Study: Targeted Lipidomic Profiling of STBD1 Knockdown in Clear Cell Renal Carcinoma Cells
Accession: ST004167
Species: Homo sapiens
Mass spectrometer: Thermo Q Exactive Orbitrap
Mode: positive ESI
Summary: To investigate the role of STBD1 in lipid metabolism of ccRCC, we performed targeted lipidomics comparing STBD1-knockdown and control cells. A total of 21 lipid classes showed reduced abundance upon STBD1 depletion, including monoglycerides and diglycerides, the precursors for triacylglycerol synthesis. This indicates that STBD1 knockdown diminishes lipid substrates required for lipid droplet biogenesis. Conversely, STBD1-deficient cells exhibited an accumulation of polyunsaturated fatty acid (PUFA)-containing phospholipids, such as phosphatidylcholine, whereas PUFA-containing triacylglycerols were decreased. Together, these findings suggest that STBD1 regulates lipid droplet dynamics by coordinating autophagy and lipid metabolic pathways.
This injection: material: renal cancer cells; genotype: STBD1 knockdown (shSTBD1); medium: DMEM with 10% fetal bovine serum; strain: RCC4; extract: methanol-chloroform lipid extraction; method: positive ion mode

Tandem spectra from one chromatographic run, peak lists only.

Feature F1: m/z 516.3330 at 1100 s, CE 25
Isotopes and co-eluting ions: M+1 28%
102.1283	100
129.0834	20
281.7080	25
397.6875	20
469.6749	18
488.3358	20
496.3629	20

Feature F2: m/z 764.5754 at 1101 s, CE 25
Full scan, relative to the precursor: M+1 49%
102.1283	100

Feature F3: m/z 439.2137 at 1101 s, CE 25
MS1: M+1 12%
88.1128	36
96.4263	5
102.1283	100
102.8293	4
195.3028	5

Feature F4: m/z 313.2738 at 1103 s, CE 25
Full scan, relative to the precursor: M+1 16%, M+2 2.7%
80.9485	29
81.0705	28
83.0861	26
85.1019	24
95.0862	30
97.1015	22
109.1018	31
123.1179	19
271.2263	61
307.2272	17
313.2726	100

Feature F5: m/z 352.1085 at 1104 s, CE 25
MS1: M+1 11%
102.1283	100

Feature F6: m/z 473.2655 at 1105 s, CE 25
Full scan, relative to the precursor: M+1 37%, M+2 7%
97.4792	71
97.4844	100
110.4679	48
138.1926	53
170.5836	55
254.7101	54
257.9868	53
276.8516	47
310.0954	62

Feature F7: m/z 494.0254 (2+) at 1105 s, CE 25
141.1015	25
145.1201	23
214.4279	24
282.3154	100
327.3723	27
361.1635	23
457.9593	25
472.5033	91
473.0002	37
532.6841	23
580.5016	83
705.7336	40

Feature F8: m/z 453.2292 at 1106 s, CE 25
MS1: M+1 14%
102.1283	100

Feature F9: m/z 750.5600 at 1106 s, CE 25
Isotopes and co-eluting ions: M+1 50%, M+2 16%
88.1127	100

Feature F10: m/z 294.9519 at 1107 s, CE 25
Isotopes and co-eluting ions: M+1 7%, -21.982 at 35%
75.9940	19
98.0038	19
137.0934	21
149.0963	18
155.0711	20
200.0492	17
277.2146	35
294.9527	100

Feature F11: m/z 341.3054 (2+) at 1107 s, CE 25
78.3184	39
95.0863	87
96.4935	37
97.1017	39
97.4801	100
97.4858	39
299.2566	47
341.3023	87
419.1663	44
661.2587	45

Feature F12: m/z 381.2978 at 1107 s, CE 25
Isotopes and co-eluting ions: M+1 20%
97.4784	40
97.4848	65
174.4165	26
238.5467	23
339.6758	23
350.7405	27
381.2997	100

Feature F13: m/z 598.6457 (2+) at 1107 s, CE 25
95.0479	7
128.7856	7
177.9611	7
270.1643	7
297.5862	7
391.7203	7
412.4051	9
451.0454	7
580.2477	22
598.6417	100
714.1967	7

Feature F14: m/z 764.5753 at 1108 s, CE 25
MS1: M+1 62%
102.1283	100

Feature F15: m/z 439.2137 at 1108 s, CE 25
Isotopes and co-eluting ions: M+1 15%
88.1128	34
102.1283	100
359.0843	6
394.6949	5

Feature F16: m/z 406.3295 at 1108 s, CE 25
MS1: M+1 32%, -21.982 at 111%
84.1112	12
103.1161	13
201.0565	13
358.9535	14
360.3232	100
406.3279	76

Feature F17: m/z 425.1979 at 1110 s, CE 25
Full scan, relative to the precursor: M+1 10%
88.1127	100
105.0788	23
404.2101	26
419.0995	26

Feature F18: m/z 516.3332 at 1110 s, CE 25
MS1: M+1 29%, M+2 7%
90.9773	16
102.1283	100
116.9158	14
174.1792	15
278.1583	17

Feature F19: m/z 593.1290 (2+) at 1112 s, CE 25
81.3677	6
97.4811	12
122.1586	7
140.0340	6
190.9373	6
234.1024	6
250.4948	6
284.1538	6
353.9597	8
593.1298	100
656.5584	8

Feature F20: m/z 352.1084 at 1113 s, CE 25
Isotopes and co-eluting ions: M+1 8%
102.1282	100

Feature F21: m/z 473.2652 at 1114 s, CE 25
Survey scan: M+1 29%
88.6251	32
97.4805	100
108.3698	30
112.2860	29
217.6027	35
331.8527	42

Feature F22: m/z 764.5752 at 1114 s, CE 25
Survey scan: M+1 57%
102.1283	100

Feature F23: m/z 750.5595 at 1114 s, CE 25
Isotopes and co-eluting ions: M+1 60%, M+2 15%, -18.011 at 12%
88.1128	100

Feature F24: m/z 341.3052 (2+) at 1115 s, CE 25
80.9485	41
95.0857	66
97.1012	43
97.4825	81
104.2388	36
109.1021	44
194.8572	39
299.2576	51
341.3045	100
456.2972	43

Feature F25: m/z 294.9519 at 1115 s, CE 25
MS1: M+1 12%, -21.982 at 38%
138.8982	20
277.2150	48
294.9520	100

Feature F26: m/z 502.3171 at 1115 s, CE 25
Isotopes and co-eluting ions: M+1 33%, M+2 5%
88.1127	100
92.9759	9
97.4798	53
97.4866	25
185.6904	9
335.6380	11

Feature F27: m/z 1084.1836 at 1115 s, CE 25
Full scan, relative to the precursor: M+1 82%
562.5103	7
562.5930	100
1084.1826	42

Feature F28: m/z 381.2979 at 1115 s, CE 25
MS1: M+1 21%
166.1063	18
303.9445	20
342.8637	18
381.2952	100

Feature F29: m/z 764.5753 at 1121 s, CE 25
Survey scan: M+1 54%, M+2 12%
102.1283	100

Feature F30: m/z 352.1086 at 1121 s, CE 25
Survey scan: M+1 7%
102.1283	100
